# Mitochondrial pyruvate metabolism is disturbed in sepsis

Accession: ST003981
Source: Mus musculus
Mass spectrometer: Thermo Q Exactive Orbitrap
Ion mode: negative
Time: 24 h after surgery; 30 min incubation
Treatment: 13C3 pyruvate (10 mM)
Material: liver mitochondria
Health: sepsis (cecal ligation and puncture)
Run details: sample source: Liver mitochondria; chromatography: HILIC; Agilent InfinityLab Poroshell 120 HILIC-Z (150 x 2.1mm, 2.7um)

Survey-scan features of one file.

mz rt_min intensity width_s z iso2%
302.196 27.75 3.2e5 21 - -
172.134 27.76 1.6e6 16 - -
401.301 27.76 3.3e5 18 - -
614.482 27.76 3.1e5 9 - -
345.237 27.78 4.0e5 16 - -
193.142 27.78 3.3e5 11 - -
345.274 27.79 3.3e5 28 - -
277.143 27.81 4.5e5 38 - -
186.150 27.81 3.2e5 17 - -
337.248 27.82 1.7e6 23 1 -
482.396 27.82 5.3e5 16 - -
408.238 27.83 4.2e5 21 - -
532.376 27.84 5.0e5 14 - -
249.152 27.84 3.6e5 14 - -
403.295 27.84 3.1e5 12 - -
409.342 27.85 7.4e6 13 1 -
192.139 27.85 2.1e6 20 - -
256.227 27.85 1.1e6 23 - -
295.238 27.86 9.0e5 26 - -
208.098 27.87 8.9e5 15 - -
366.263 27.87 4.9e5 17 - -
248.201 27.87 3.8e5 24 - -
437.301 27.89 9.6e5 57 - -
288.217 27.89 6.2e5 20 - -
274.144 27.89 3.8e5 18 - -
367.295 27.91 3.9e5 30 - -
469.364 27.91 3.2e5 24 - -
498.354 27.92 8.2e5 12 - -
294.217 27.93 7.0e5 16 - -
455.384 27.93 4.8e5 20 - -
445.199 27.93 4.4e5 13 - -
103.040 27.94 7.7e6 155 1 -
378.277 27.94 4.2e5 15 - -
413.337 27.94 3.9e5 36 - -
400.319 27.94 3.2e5 10 - -
395.363 27.95 5.8e5 21 - -
294.242 27.96 1.4e6 14 - -
315.170 27.96 3.7e5 13 - -
324.253 27.96 3.6e5 28 - -
578.491 27.96 3.3e5 18 - -
392.363 27.96 3.1e5 5 - -
451.353 27.97 4.2e5 24 - -
196.170 27.97 3.5e5 20 - -
356.279 27.97 3.3e5 9 - -
480.315 27.97 3.2e5 34 - -
375.277 27.98 6.0e6 19 - -
481.328 27.98 9.8e5 36 1 -
401.280 27.98 5.2e5 25 - -
308.222 27.99 2.5e6 16 1 -
244.191 27.99 4.3e5 12 - -
171.139 28.00 7.9e6 17 1 -
283.238 28.00 2.7e6 16 1 -
377.274 28.00 1.9e6 18 - -
125.097 28.00 1.1e6 39 - -
213.197 28.00 1.1e6 17 - -
313.237 28.00 5.0e5 20 - -
211.181 28.00 4.8e5 18 - -
281.142 28.00 4.6e5 10 - -
135.045 28.00 3.8e5 45 - -
319.214 28.00 3.8e5 14 - -
209.067 28.00 3.2e5 18 - -
207.051 28.00 3.2e5 8 - -
376.280 28.01 1.3e6 20 - -
401.328 28.01 8.9e5 21 - -
336.216 28.01 7.1e5 123 - -
343.258 28.02 3.7e6 16 1 -
323.232 28.02 3.1e6 13 - -
427.353 28.02 4.1e5 22 - -
229.180 28.02 3.7e5 11 - -
359.209 28.03 3.6e5 9 - -
396.274 28.04 1.8e6 28 1 -
383.326 28.04 7.0e5 15 - -
369.311 28.04 4.7e5 17 - -
389.256 28.04 4.6e5 26 - -
283.263 28.04 3.2e5 29 - -
413.301 28.05 2.3e6 87 - -
382.258 28.05 8.4e5 117 - -
428.312 28.05 6.5e5 20 - -
324.236 28.05 6.5e5 13 - -
384.257 28.05 4.5e5 11 - -
353.279 28.06 1.8e6 25 1 -
359.253 28.07 1.4e6 19 1 -
358.241 28.07 6.4e5 14 - -
336.193 28.07 3.7e5 16 - -
338.232 28.08 4.8e6 15 - -
339.300 28.08 3.3e6 25 1 -
263.212 28.08 1.8e6 13 1 -
285.206 28.08 1.4e6 13 - -
360.237 28.08 1.3e6 22 - -
335.269 28.08 9.4e5 35 - -
385.233 28.08 6.1e5 13 - -
400.269 28.08 5.6e5 31 - -
356.262 28.08 4.9e5 45 - -
212.092 28.08 3.4e5 202 - -
320.221 28.08 1.9e6 37 1 -
309.206 28.08 1.6e6 12 1 -
383.290 28.08 5.7e5 38 - -
483.307 28.08 5.4e5 21 - -
449.265 28.08 3.7e5 21 - -
357.237 28.09 3.2e6 16 - -
